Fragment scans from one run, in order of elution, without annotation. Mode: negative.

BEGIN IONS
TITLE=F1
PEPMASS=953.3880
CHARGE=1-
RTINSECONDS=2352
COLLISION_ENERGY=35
937.022 100
934.876 78
930.465 43
921.943 68
909.641 62
908.990 63
898.379 46
870.743 52
821.988 30
776.546 40
611.501 75
565.311 78
507.513 32
363.195 28
END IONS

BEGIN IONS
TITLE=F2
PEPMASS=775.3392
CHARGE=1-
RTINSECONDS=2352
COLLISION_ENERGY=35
758.477 10
745.890 4
744.162 5
681.962 6
676.940 7
664.114 10
654.424 4
649.038 5
388.352 97
387.242 100
365.319 7
END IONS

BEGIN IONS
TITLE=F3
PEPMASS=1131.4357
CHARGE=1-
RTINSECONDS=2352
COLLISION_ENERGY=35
1091.758 43
1068.309 100
END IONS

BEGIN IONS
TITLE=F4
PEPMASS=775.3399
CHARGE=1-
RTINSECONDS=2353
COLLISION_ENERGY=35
387.227 100
END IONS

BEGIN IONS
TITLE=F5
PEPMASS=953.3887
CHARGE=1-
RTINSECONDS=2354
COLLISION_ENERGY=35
935.490 24
934.704 22
929.304 100
922.027 78
909.663 42
908.313 16
828.117 62
791.497 24
785.446 24
693.157 32
516.775 15
405.097 26
369.315 20
341.233 24
END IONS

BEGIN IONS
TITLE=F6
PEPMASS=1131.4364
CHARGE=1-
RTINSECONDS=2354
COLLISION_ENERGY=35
1113.288 61
1112.324 45
1108.446 88
1100.589 29
1098.523 43
1094.434 28
999.598 84
971.888 100
970.891 50
787.436 21
774.368 25
742.365 19
617.819 20
559.131 30
END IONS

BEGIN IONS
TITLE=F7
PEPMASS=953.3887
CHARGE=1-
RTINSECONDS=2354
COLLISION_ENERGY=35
935.752 37
925.337 22
920.452 34
917.837 100
916.538 44
890.902 30
886.095 41
864.664 15
792.577 82
760.351 17
737.159 31
620.437 25
601.373 14
597.373 35
END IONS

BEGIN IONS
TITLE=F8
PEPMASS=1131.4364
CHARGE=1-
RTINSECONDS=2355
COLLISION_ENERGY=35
1114.691 8
1111.743 13
1110.271 19
1106.096 10
1088.783 13
1079.802 24
1017.415 16
971.922 19
853.637 8
760.005 18
657.256 27
569.329 19
565.297 100
519.352 12
END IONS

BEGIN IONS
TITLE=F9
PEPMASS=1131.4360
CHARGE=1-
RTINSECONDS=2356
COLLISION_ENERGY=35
1113.258 30
1112.171 91
1065.986 100
1033.076 23
1021.534 23
999.292 49
971.759 18
953.798 7
771.289 11
622.257 39
605.192 16
END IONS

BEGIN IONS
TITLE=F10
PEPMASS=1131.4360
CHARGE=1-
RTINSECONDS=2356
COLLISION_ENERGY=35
1115.821 38
1114.439 100
1113.214 20
1111.731 32
1093.476 18
1087.395 15
1034.704 36
810.458 52
676.185 23
564.058 12
542.409 29
495.368 28
403.280 27
END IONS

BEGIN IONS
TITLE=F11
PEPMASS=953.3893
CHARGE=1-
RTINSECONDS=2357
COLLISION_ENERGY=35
936.511 100
917.696 94
910.313 75
839.271 53
791.078 14
785.218 64
744.066 20
740.557 64
713.566 15
652.981 34
641.362 49
556.420 59
END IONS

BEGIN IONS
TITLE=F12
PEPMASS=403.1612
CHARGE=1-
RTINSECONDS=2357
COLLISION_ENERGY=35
343.098 100
313.151 26
283.244 15
241.156 85
197.166 13
END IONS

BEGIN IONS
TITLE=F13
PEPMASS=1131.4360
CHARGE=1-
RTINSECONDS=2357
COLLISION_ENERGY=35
1117.869 18
1115.566 100
1114.831 20
1113.227 61
1111.581 30
1102.840 86
1097.613 21
1079.781 41
1055.611 17
1016.267 15
813.122 81
791.572 16
667.309 20
362.021 20
END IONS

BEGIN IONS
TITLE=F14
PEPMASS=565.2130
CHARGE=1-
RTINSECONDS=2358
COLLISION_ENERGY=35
403.157 100
343.175 26
241.086 13
END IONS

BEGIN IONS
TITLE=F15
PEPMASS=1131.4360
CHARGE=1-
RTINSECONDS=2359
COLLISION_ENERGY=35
1112.101 44
1072.315 68
999.567 59
963.412 62
919.809 63
880.717 75
799.843 100
651.512 29
565.283 85
END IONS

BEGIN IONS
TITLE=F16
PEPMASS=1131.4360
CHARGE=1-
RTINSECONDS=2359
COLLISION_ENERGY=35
1122.288 37
1113.621 54
1102.275 36
1096.608 17
1088.540 30
1041.936 100
1013.673 26
997.176 54
973.011 17
809.765 16
662.794 32
625.539 70
557.165 23
417.979 38
END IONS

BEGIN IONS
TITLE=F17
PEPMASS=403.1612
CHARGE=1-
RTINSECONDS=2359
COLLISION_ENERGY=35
385.104 4
343.164 100
313.059 22
283.176 15
241.198 87
197.056 15
END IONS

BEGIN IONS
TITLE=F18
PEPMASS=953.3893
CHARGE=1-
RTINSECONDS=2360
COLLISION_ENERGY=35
936.870 15
936.039 100
932.013 18
923.688 40
910.470 25
774.489 12
748.346 9
679.237 23
638.432 33
636.274 14
630.204 30
603.492 15
566.240 11
387.206 33
END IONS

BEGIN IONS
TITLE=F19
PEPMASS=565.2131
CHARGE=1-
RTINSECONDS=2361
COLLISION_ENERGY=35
403.192 100
343.168 26
241.210 13
END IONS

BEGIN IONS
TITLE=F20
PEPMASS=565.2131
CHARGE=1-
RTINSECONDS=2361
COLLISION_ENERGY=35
404.196 16
403.192 100
344.160 4
343.127 20
241.146 10
END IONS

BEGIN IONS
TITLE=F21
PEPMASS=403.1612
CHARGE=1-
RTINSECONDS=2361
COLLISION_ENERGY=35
385.122 7
357.154 4
343.129 100
313.052 25
283.198 16
241.092 93
197.067 13
END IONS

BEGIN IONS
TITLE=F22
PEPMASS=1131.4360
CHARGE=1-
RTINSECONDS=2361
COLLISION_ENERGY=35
1115.298 100
1110.615 27
1088.353 34
994.790 9
965.017 13
934.760 34
769.583 16
651.727 19
605.106 17
565.336 25
END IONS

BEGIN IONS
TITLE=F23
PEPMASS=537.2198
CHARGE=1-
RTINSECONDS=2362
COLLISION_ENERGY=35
519.289 100
403.332 4
343.209 5
313.113 30
295.081 11
241.209 12
223.112 9
221.051 5
181.026 12
179.135 15
163.049 7
160.988 5
END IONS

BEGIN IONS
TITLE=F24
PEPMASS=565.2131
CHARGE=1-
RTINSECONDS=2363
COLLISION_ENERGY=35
403.190 100
343.154 25
241.088 11
END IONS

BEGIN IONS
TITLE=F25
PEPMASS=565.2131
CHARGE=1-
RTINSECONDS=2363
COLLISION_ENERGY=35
404.242 22
403.177 100
344.196 4
343.135 21
313.053 4
241.132 11
END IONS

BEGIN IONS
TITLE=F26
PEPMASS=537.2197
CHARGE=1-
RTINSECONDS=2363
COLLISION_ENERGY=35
519.372 100
343.200 6
313.235 35
295.039 9
241.197 11
223.142 12
221.051 5
181.042 11
179.065 13
163.061 10
160.941 5
END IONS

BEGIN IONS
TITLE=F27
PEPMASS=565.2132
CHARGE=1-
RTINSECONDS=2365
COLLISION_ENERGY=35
404.276 11
403.184 100
343.185 22
241.120 11
END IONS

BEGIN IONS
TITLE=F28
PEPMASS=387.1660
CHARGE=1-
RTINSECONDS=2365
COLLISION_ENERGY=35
369.264 44
341.138 10
225.159 19
207.063 34
163.093 100
118.871 4
112.978 7
END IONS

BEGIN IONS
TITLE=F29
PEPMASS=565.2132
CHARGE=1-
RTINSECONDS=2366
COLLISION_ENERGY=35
405.224 79
404.214 100
403.259 62
345.155 13
344.175 23
343.126 21
243.171 7
242.090 7
241.124 15
END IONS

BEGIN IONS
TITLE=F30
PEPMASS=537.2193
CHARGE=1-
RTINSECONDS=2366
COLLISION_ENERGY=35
519.314 100
501.346 5
343.147 5
313.127 35
295.165 13
283.112 4
241.179 9
223.116 11
197.108 5
181.115 11
179.050 14
163.020 5
160.948 5
END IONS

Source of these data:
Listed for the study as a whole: food metagenome, blank sample
Mass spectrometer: LTQ-FT (Thermo Fisher Scientific)
Sample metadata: organism: food metagenome; food: Tofu
Study: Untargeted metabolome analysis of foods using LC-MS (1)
